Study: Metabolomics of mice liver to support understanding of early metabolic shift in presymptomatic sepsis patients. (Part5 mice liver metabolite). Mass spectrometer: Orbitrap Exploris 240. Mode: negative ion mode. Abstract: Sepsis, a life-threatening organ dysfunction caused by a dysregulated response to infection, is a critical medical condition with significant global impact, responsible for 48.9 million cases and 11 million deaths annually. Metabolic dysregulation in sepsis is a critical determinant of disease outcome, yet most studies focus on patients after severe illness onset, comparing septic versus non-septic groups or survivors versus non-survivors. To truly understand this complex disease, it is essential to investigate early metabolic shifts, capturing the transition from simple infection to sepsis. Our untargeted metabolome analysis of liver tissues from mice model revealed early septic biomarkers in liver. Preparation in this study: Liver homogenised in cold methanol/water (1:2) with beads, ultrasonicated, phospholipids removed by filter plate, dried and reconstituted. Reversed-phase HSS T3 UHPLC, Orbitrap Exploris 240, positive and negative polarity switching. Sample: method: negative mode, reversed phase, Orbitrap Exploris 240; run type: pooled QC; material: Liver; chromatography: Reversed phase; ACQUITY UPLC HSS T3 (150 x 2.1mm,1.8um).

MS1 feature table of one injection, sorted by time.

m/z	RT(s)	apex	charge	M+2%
423.076	464	4.3e4	-	-
281.027	464	1.3e5	-	-
249.113	464	1.1e5	-	-
429.051	464	9.6e4	-	-
133.907	464	7.9e4	-	-
227.129	464	6.6e4	-	-
440.041	465	5.0e4	-	-
416.207	466	8.6e4	1	-
219.951	466	7.2e4	-	-
327.164	466	5.2e4	-	-
83.931	466	4.9e4	-	-
147.947	466	4.7e4	-	-
183.856	466	4.1e4	-	-
200.859	466	3.8e4	-	-
459.980	467	2.2e5	-	-
253.145	467	8.3e4	-	-
449.952	467	7.1e4	-	-
193.087	468	8.8e4	-	-
129.976	469	1.2e5	-	-
619.767	469	4.8e4	-	-
604.792	469	4.1e4	-	-
363.924	470	2.2e5	-	-
370.003	470	2.0e5	-	-
355.029	470	1.8e5	-	-
371.958	470	1.7e5	-	-
427.989	470	1.6e5	-	-
447.980	470	1.4e5	-	-
365.921	470	1.3e5	-	-
400.972	470	1.3e5	-	-
484.915	470	1.0e5	-	-
594.216	470	7.7e4	-	-
338.984	470	7.6e4	-	-
239.060	470	7.2e4	-	-
321.982	470	6.4e4	-	-
433.965	470	6.3e4	-	-
464.803	470	4.6e4	-	-
257.919	470	4.4e4	-	-
544.818	470	4.2e4	-	-
203.074	470	4.2e4	-	-
530.792	470	4.2e4	-	-
